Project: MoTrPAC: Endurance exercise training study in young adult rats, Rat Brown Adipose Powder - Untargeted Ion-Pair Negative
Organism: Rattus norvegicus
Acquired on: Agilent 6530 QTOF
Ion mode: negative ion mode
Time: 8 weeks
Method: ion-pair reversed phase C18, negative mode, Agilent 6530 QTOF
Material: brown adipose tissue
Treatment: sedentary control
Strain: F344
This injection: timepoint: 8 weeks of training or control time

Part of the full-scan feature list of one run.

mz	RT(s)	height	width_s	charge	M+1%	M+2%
1122.974	861	4.1e3	20	-	-	-
280.147	861	3.5e3	22	-	-	-
1086.010	861	3.5e3	32	-	-	-
1070.006	861	3.1e3	37	-	-	-
1154.009	861	3.1e3	36	-	-	-
991.998	861	3.0e3	23	1	74	-
1092.009	861	3.0e3	26	-	-	-
1056.004	861	3.0e3	24	-	-	-
1098.007	861	3.0e3	41	-	-	-
976.000	861	2.7e3	34	-	-	-
868.271	861	2.4e3	4	-	-	-
1022.988	861	2.3e3	18	-	-	-
919.999	861	2.2e3	34	-	-	-
970.986	861	2.2e3	19	-	-	-
1146.003	862	3.2e3	15	-	-	-
1168.013	862	3.1e3	35	-	-	-
1026.000	862	2.8e3	14	-	-	-
1050.005	862	2.8e3	35	-	-	-
1020.001	862	2.6e3	39	-	-	-
1004.989	862	2.5e3	27	-	-	-
972.005	862	2.2e3	23	-	-	-
538.275	862	2.1e3	7	-	-	-
350.111	863	6.9e3	5	-	-	-
572.288	863	5.5e3	33	-	-	-
544.258	863	3.8e3	26	1	49	29
520.058	863	3.4e3	4	-	-	-
1130.012	863	3.4e3	38	-	-	-
1084.009	863	3.3e3	33	-	-	-
1108.012	863	3.1e3	37	-	-	-
1170.014	863	3.0e3	25	-	-	-
1158.011	863	3.0e3	34	-	-	-
1045.999	863	3.0e3	16	-	-	-
1192.016	863	3.0e3	41	-	-	-
1150.010	863	2.9e3	34	-	-	-
1174.004	863	2.8e3	29	-	-	-
690.009	863	2.6e3	4	-	-	-
1058.992	863	2.6e3	25	-	-	-
1076.012	863	2.6e3	26	-	-	-
961.999	863	2.4e3	27	-	-	-
1048.005	864	3.4e3	41	-	-	-
1096.009	864	3.3e3	45	-	-	-
1198.013	864	3.3e3	39	-	-	-
1061.995	864	3.2e3	20	-	-	-
1136.010	864	3.0e3	32	-	-	-
1005.997	864	3.0e3	27	-	-	-
986.004	864	2.7e3	30	-	-	-
987.997	864	2.6e3	31	-	-	-
1000.005	864	2.6e3	36	-	-	-
1062.980	864	2.6e3	13	-	-	-
931.991	864	2.3e3	29	-	-	-
397.124	864	2.3e3	4	-	-	-
957.998	864	2.2e3	34	-	-	-
1061.913	865	6.0e3	10	-	-	-
566.288	865	5.6e3	4	1	58	-
1042.141	865	5.0e3	7	1	49	-
309.141	865	5.0e3	12	-	-	-
1127.111	865	4.4e3	7	1	45	31
440.142	865	4.3e3	5	-	-	-
1052.003	865	3.7e3	30	-	-	-
1100.007	865	3.5e3	31	-	-	-
1094.005	865	3.5e3	13	-	-	-
1017.998	865	3.2e3	15	-	-	-
1060.006	865	3.1e3	34	-	-	-
1148.014	865	3.1e3	24	-	-	-
1028.001	865	3.0e3	24	-	-	-
1078.005	865	3.0e3	16	-	-	-
1122.009	865	3.0e3	37	-	-	-
1128.009	865	2.8e3	35	-	-	-
1188.012	865	2.8e3	34	-	-	-
1022.001	865	2.8e3	32	-	-	-
1011.991	865	2.7e3	11	-	-	-
981.987	865	2.7e3	38	-	-	-
1009.999	865	2.6e3	34	-	-	-
933.997	865	2.2e3	35	-	-	-
947.998	865	2.2e3	35	-	-	-
976.942	866	7.3e3	10	-	-	-
617.272	866	5.9e3	6	1	56	-
948.237	866	5.7e3	8	1	48	-
595.289	866	4.3e3	7	1	48	-
951.996	866	3.0e3	23	-	-	-
1080.004	866	3.0e3	35	-	-	-
1164.011	866	2.8e3	35	-	-	-
955.998	866	2.8e3	38	-	-	-
1090.006	866	2.8e3	50	-	-	-
1043.998	866	2.8e3	21	-	-	-
1178.012	866	2.7e3	34	-	-	-
1023.999	866	2.7e3	21	-	-	-
648.313	866	2.7e3	7	-	-	-
1155.011	866	2.5e3	4	-	-	-
1015.003	866	2.3e3	7	-	-	-
942.002	866	2.2e3	37	-	-	-
943.995	866	2.1e3	27	-	-	-
872.192	867	6.2e3	7	1	42	21
787.219	867	6.2e3	8	1	50	24
702.245	867	6.1e3	6	1	39	-
1146.882	867	5.7e3	13	-	-	-
957.166	867	4.9e3	8	1	51	25
379.141	867	4.2e3	9	-	-	-
1066.007	867	3.4e3	36	-	-	-
520.268	867	3.3e3	5	-	-	-
1138.010	867	3.3e3	42	-	-	-
993.995	867	2.7e3	23	1	66	-
1160.007	867	2.7e3	30	-	-	-
937.994	867	2.2e3	32	1	93	-
551.298	867	2.1e3	9	-	-	-
389.294	868	5.6e3	30	-	-	-
1110.010	868	3.5e3	28	-	-	-
1176.010	868	3.2e3	34	-	-	-
1088.007	868	3.2e3	40	-	-	-
635.240	868	3.0e3	5	-	-	-
1042.001	868	2.9e3	42	-	-	-
1186.013	868	2.8e3	35	-	-	-
1008.000	868	2.8e3	35	-	-	-
1104.014	868	2.7e3	20	-	-	-
1137.013	868	2.2e3	14	-	-	-
891.963	869	9.4e3	11	1	26	25
1046.008	869	2.7e3	42	-	-	-
1012.001	869	2.5e3	16	-	-	-
963.989	869	2.0e3	8	-	-	-
1188.157	869	2.0e3	13	-	-	-
243.188	870	5.0e3	4	-	-	-
794.923	870	4.9e3	4	-	-	-
472.323	870	3.9e3	6	-	-	-
1180.015	870	3.4e3	32	-	-	-
1148.004	870	3.2e3	14	-	-	-
1034.003	870	2.9e3	37	-	-	-
328.185	871	3.0e3	28	-	-	-
970.002	871	2.6e3	38	1	55	-
1109.000	871	2.1e3	11	-	-	-
388.232	872	6.2e3	5	-	-	-
1044.296	872	5.2e3	6	1	39	-
316.912	872	5.0e3	9	-	-	-
489.352	872	3.4e3	22	-	-	-
291.188	872	3.2e3	4	-	-	-
570.314	872	2.9e3	9	-	-	-
868.036	872	2.9e3	9	-	-	-
990.982	872	2.9e3	26	-	-	-
964.003	872	2.5e3	13	-	-	-
564.298	873	4.9e3	4	-	-	-
1177.015	873	2.3e3	8	-	-	-
1110.020	873	2.1e3	10	-	-	-
809.570	874	5.5e3	12	-	-	-
334.195	874	5.1e3	4	-	-	-
974.263	874	3.0e3	7	1	53	-
1108.101	874	2.8e3	6	-	-	-
1152.014	874	2.5e3	17	1	64	-
1172.002	874	2.2e3	8	-	-	-
853.187	875	6.5e3	4	-	-	-
283.232	875	5.1e3	5	-	-	-
223.164	875	4.2e3	5	-	-	-
592.309	875	3.7e3	4	-	-	-
581.313	875	2.9e3	5	-	-	-
1023.138	875	2.8e3	4	-	-	-
1182.018	875	2.4e3	15	-	-	-
808.570	876	9.2e3	16	1	61	-
768.216	876	7.2e3	6	1	48	-
494.277	876	4.3e3	20	-	-	-
995.408	876	3.8e3	4	-	-	-
1160.916	876	3.0e3	14	-	-	-
1017.386	876	2.7e3	4	-	-	-
1008.011	876	2.5e3	14	-	-	-
822.013	876	2.4e3	7	1	51	-
653.059	876	2.3e3	7	-	-	-
527.310	876	2.3e3	10	-	-	-
554.289	876	2.2e3	9	-	-	-
1002.007	876	2.0e3	11	1	66	-
754.504	877	4.2e3	4	-	-	-
737.419	877	3.9e3	4	-	-	-
767.431	877	3.9e3	4	1	40	-
494.320	877	3.3e3	8	-	-	-
455.232	877	2.3e3	4	-	-	-
609.319	877	2.1e3	6	-	-	-
1094.008	877	2.1e3	6	-	-	-
279.156	878	8.2e3	4	-	-	-
505.335	878	6.8e3	7	-	-	-
816.266	878	5.9e3	8	-	-	-
990.964	878	5.2e3	5	-	-	-
1070.189	878	5.2e3	9	-	-	-
844.927	878	4.6e3	5	-	-	-
497.287	878	3.7e3	4	1	50	-
578.366	878	2.5e3	7	-	-	-
565.319	878	2.5e3	12	-	-	-
821.013	879	9.9e3	14	1	21	-
905.990	879	7.6e3	15	1	29	-
557.416	879	7.1e3	5	-	-	-
611.363	879	6.1e3	11	1	46	-
1155.161	879	4.1e3	9	1	49	30
393.164	880	8.3e3	8	-	-	-
62.986	880	2.2e3	13	-	-	-
554.444	880	2.1e3	5	-	-	-
985.215	881	7.3e3	10	-	-	-
824.536	881	6.4e3	9	1	57	-
398.138	881	5.0e3	9	-	-	-
323.164	881	4.8e3	5	1	27	-
990.975	881	4.5e3	5	-	-	-
600.322	881	3.7e3	6	1	43	-
611.302	881	3.5e3	6	-	-	-
625.332	881	3.2e3	8	-	-	-
810.580	881	3.2e3	15	1	46	-
752.480	881	3.1e3	8	-	-	-
